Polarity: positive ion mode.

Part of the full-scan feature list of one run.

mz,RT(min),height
640.574,17.49,6.2e1
684.631,17.49,5.4e1
498.502,17.49,5.0e1
523.497,17.49,4.8e1
406.323,17.49,4.6e1
720.717,17.49,3.5e1
486.500,17.49,1.9e1
688.669,17.50,6.7e1
682.621,17.50,3.7e1
673.897,17.50,3.5e1
514.528,17.50,3.2e1
741.868,17.50,3.1e1
480.452,17.50,3.1e1
476.419,17.50,2.0e1
703.859,17.50,1.3e1
672.640,17.50,7.1e1
685.441,17.50,5.7e1
549.514,17.50,5.6e1
665.686,17.50,5.1e1
598.624,17.50,4.9e1
687.663,17.50,3.6e1
696.647,17.50,3.1e1
490.435,17.50,2.8e1
467.426,17.50,2.0e1
128.955,17.50,1.5e1
546.501,17.51,6.6e1
603.559,17.51,6.1e1
628.583,17.51,5.8e1
561.510,17.51,4.3e1
531.455,17.51,3.0e1
393.304,17.51,1.8e1
513.393,17.51,1.6e1
1178.757,17.51,1.5e1
567.562,17.52,6.6e1
600.550,17.52,6.2e1
637.645,17.52,6.1e1
661.643,17.52,5.8e1
532.479,17.52,5.8e1
698.664,17.52,3.7e1
507.469,17.52,3.1e1
466.436,17.52,2.8e1
760.756,17.52,2.3e1
707.707,17.52,2.3e1
551.535,17.53,7.0e1
496.481,17.53,6.1e1
558.497,17.53,4.5e1
653.668,17.53,4.2e1
809.845,17.53,2.7e1
1042.818,17.53,2.6e1
149.933,17.53,1.9e1
577.546,17.54,6.8e1
559.489,17.54,4.7e1
547.496,17.54,4.5e1
585.516,17.54,3.9e1
484.481,17.54,3.7e1
509.486,17.54,3.1e1
693.708,17.54,3.0e1
472.472,17.54,2.0e1
493.452,17.54,2.0e1
583.589,17.55,6.1e1
702.680,17.55,5.5e1
732.737,17.55,3.4e1
186.152,17.55,2.6e1
512.514,17.56,5.3e1
631.593,17.56,5.1e1
656.610,17.56,5.0e1
684.634,17.56,4.5e1
535.499,17.56,4.1e1
740.707,17.56,2.7e1
464.421,17.56,2.0e1
557.583,17.56,1.5e1
565.542,17.56,6.1e1
508.487,17.56,5.9e1
506.461,17.56,5.2e1
563.523,17.56,4.8e1
741.876,17.56,3.3e1
639.670,17.56,3.3e1
468.456,17.56,2.4e1
338.345,17.57,3.5e1
696.639,17.57,3.1e1
626.662,17.57,2.7e1
681.699,17.57,2.4e1
719.712,17.57,2.1e1
197.976,17.57,1.7e1
649.648,17.58,5.0e1
561.497,17.58,4.3e1
511.512,17.58,3.0e1
513.513,17.58,3.0e1
707.730,17.58,2.1e1
540.549,17.59,6.9e1
686.655,17.59,4.7e1
570.589,17.59,3.2e1
841.774,17.59,1.7e1
171.185,17.60,5.5e1
700.667,17.60,4.8e1
589.546,17.60,4.1e1
533.482,17.60,3.6e1
535.509,17.60,3.0e1
599.535,17.60,2.7e1
945.844,17.60,2.2e1
537.904,17.61,4.2e1
102.126,17.61,3.9e1
714.684,17.61,3.6e1
527.539,17.61,2.5e1
497.484,17.61,2.3e1
243.936,17.61,1.7e1
413.276,17.61,5.4e1
802.790,17.61,5.3e1
102.129,17.61,4.1e1
667.587,17.61,2.4e1
787.848,17.61,1.7e1
702.689,17.62,4.0e1
537.911,17.62,3.3e1
547.488,17.62,2.8e1
495.474,17.62,2.2e1
667.694,17.62,2.1e1
683.624,17.62,1.9e1
429.321,17.62,1.9e1
313.231,17.62,1.6e1
1000.742,17.62,1.3e1
870.778,17.63,4.5e1
516.447,17.63,1.9e1
733.734,17.63,1.9e1
607.590,17.64,6.9e1
575.524,17.64,4.2e1
653.690,17.64,3.5e1
573.500,17.64,3.4e1
657.614,17.64,3.4e1
484.484,17.64,2.8e1
738.679,17.64,2.5e1
504.452,17.64,2.3e1
1518.719,17.64,2.1e1
1059.773,17.64,1.9e1
543.455,17.64,1.5e1
741.861,17.65,5.5e1
945.819,17.65,3.9e1
716.698,17.65,3.8e1
443.328,17.65,2.5e1
227.951,17.65,2.3e1
652.666,17.66,6.1e1
870.766,17.66,5.0e1
809.862,17.66,5.0e1
544.474,17.66,3.7e1
1382.732,17.66,3.6e1
639.658,17.66,3.4e1
687.655,17.66,2.9e1
635.880,17.66,2.8e1
480.464,17.66,2.2e1
1178.768,17.67,7.0e1
1246.769,17.67,5.9e1
1278.684,17.67,3.5e1
712.660,17.67,3.0e1
1450.743,17.67,2.8e1
470.472,17.67,1.8e1
1314.737,17.67,5.2e1
637.631,17.67,5.1e1
649.633,17.67,5.1e1
628.579,17.67,5.1e1
532.484,17.67,3.6e1
1210.730,17.67,3.2e1
693.683,17.67,3.1e1
744.733,17.67,2.3e1
605.902,17.68,4.6e1
577.538,17.68,4.6e1
645.608,17.68,4.3e1
698.645,17.68,3.2e1
545.475,17.68,3.0e1
1217.785,17.68,2.2e1
1654.669,17.68,1.9e1
1315.768,17.68,1.8e1
603.553,17.69,4.6e1
703.696,17.69,4.4e1
498.496,17.69,4.1e1
938.753,17.69,3.9e1
537.517,17.69,3.6e1
494.461,17.69,3.4e1
1081.799,17.69,3.1e1
691.673,17.69,2.9e1
694.494,17.69,2.1e1
990.774,17.69,2.0e1
514.872,17.69,1.7e1
574.533,17.70,7.0e1
551.530,17.70,5.3e1
877.841,17.70,4.6e1
587.521,17.70,4.2e1
242.926,17.70,3.6e1
641.579,17.70,3.2e1
730.726,17.70,3.0e1
378.896,17.70,1.8e1
636.886,17.70,1.7e1
469.927,17.71,6.7e1
704.687,17.71,5.9e1
628.565,17.71,5.3e1
589.542,17.71,4.9e1
512.508,17.71,4.4e1
706.731,17.71,3.1e1
922.795,17.71,2.3e1
483.471,17.71,1.8e1
499.510,17.71,1.4e1
686.660,17.72,6.0e1
633.613,17.72,5.2e1
809.853,17.72,4.5e1
625.628,17.72,4.5e1
523.501,17.72,3.9e1
558.502,17.72,3.7e1
514.526,17.72,3.1e1
1346.705,17.72,2.2e1
478.440,17.72,2.2e1
571.605,17.72,2.1e1
499.895,17.72,1.7e1
650.855,17.72,1.7e1
577.547,17.72,5.9e1
656.594,17.72,5.8e1
680.685,17.72,4.6e1
569.570,17.72,4.3e1
684.648,17.72,4.3e1
659.633,17.72,4.1e1
509.476,17.72,2.8e1
1045.765,17.72,2.0e1
493.448,17.72,2.0e1
591.552,17.73,5.3e1
617.570,17.73,5.2e1
512.516,17.73,5.0e1
700.672,17.73,4.6e1
603.563,17.73,4.5e1
670.630,17.73,4.4e1
601.536,17.73,4.3e1
703.680,17.73,3.5e1
511.501,17.73,2.3e1
693.724,17.73,2.2e1
581.577,17.74,7.0e1
619.595,17.74,6.7e1
593.573,17.74,6.4e1
647.626,17.74,5.9e1
690.691,17.74,5.9e1
496.488,17.74,4.9e1
583.599,17.74,3.9e1
519.454,17.74,3.0e1
707.732,17.74,1.7e1
488.411,17.74,1.7e1
674.653,17.75,6.8e1
526.533,17.75,6.5e1
553.538,17.75,6.2e1
579.568,17.75,6.1e1
546.503,17.75,6.0e1
563.530,17.75,5.6e1
586.529,17.75,5.2e1
659.618,17.75,5.2e1
549.517,17.75,5.1e1
401.939,17.75,4.5e1
525.516,17.75,4.4e1
706.714,17.75,4.4e1
541.542,17.75,4.2e1
741.871,17.75,3.8e1
480.448,17.75,3.1e1
671.615,17.75,2.9e1
338.343,17.75,2.0e1
607.599,17.76,6.7e1
672.637,17.76,5.9e1
605.572,17.76,5.9e1
520.490,17.76,5.3e1
615.561,17.76,4.6e1
492.457,17.76,3.1e1
571.497,17.76,2.7e1
495.462,17.76,2.5e1
513.517,17.76,2.4e1
530.850,17.76,2.1e1
115.086,17.77,6.9e1
532.475,17.77,5.5e1
635.630,17.77,5.3e1
673.645,17.77,4.2e1
537.913,17.77,4.2e1
511.492,17.77,2.8e1
505.442,17.77,2.8e1
685.637,17.77,2.8e1
482.475,17.77,2.8e1
243.942,17.77,1.6e1
491.429,17.77,1.5e1
688.663,17.77,6.1e1
692.706,17.77,5.5e1
639.654,17.77,4.8e1
651.649,17.77,4.8e1
583.587,17.77,4.2e1
521.476,17.77,4.0e1
528.543,17.77,3.5e1
527.550,17.77,2.8e1
507.458,17.77,2.7e1
105.954,17.78,3.9e1
677.671,17.78,3.6e1
655.590,17.78,2.7e1
689.653,17.78,2.6e1
533.483,17.79,3.0e1
545.483,17.79,2.7e1
693.684,17.80,2.9e1
375.795,17.82,6.8e1
165.986,17.82,6.5e1
103.506,17.82,5.4e1
104.505,17.82,2.9e1
137.968,17.83,6.7e1
183.970,17.83,7.0e1
163.992,17.84,4.1e1
370.822,17.84,2.7e1
508.707,17.84,2.6e1
325.818,17.84,2.1e1
158.003,17.85,2.0e1
122.964,17.85,1.8e1
195.994,17.86,2.2e1
287.879,17.87,6.9e1
213.887,17.88,5.9e1
254.912,17.88,4.7e1
377.775,17.88,2.0e1
370.832,17.88,2.5e1
140.999,17.88,2.1e1
479.712,17.88,1.4e1
293.858,17.89,6.7e1
112.960,17.90,6.9e1
376.791,17.90,1.3e1
169.980,17.91,5.6e1
408.782,17.91,5.5e1
155.985,17.91,3.4e1
117.937,17.91,2.8e1
260.881,17.91,2.3e1
136.459,17.92,2.4e1
129.956,17.92,2.4e1
102.506,17.92,1.5e1
171.993,17.93,6.8e1
110.520,17.93,5.7e1
263.862,17.93,3.0e1
133.927,17.93,1.8e1
156.970,17.94,5.9e1
169.976,17.94,5.8e1
500.766,17.94,1.4e1
146.978,17.94,4.2e1
153.980,17.94,2.8e1
103.959,17.94,1.6e1
132.970,17.94,1.3e1
415.756,17.95,3.5e1
173.953,17.95,1.9e1
125.469,17.96,3.1e1
109.018,17.96,2.0e1
413.750,17.96,1.2e1
414.746,17.97,6.9e1
310.847,17.97,5.9e1
236.949,17.97,3.6e1
109.021,17.97,2.4e1
148.469,17.97,1.4e1
461.722,17.97,1.4e1
385.823,17.98,6.6e1
185.958,17.98,5.9e1
332.873,17.98,2.4e1
249.390,17.98,2.2e1
134.474,17.98,2.0e1
572.672,17.98,1.7e1
185.961,17.99,6.8e1
655.631,17.99,1.1e1
455.766,17.99,4.1e1
183.987,17.99,2.2e1
127.456,17.99,2.1e1
144.935,17.99,1.2e1
210.924,18.00,5.1e1
369.751,18.00,1.8e1
608.658,18.00,1.4e1
724.590,18.00,1.4e1
275.891,18.01,3.9e1
223.909,18.01,3.0e1
133.972,18.02,3.3e1
531.742,18.02,2.9e1
134.476,18.02,1.9e1
338.848,18.03,6.2e1
144.980,18.03,4.8e1
143.963,18.03,4.6e1
531.752,18.03,3.2e1
125.469,18.03,2.9e1
503.754,18.03,2.4e1
235.951,18.03,2.3e1
261.902,18.03,1.8e1
417.765,18.03,1.2e1
305.872,18.04,6.3e1
111.519,18.04,1.7e1
556.683,18.04,1.3e1
293.845,18.05,7.0e1
305.866,18.05,5.5e1
131.973,18.05,2.2e1
410.772,18.05,3.9e1
363.783,18.05,3.6e1
140.952,18.05,2.6e1
249.385,18.05,1.9e1
174.450,18.05,1.6e1
562.658,18.05,1.5e1
338.842,18.06,5.7e1
117.955,18.06,2.2e1
165.446,18.07,5.9e1
455.759,18.07,3.1e1
153.949,18.08,1.8e1
144.933,18.08,1.8e1
457.752,18.09,1.1e1
143.958,18.10,4.7e1
145.934,18.10,3.4e1
277.864,18.10,1.5e1
180.990,18.10,1.2e1
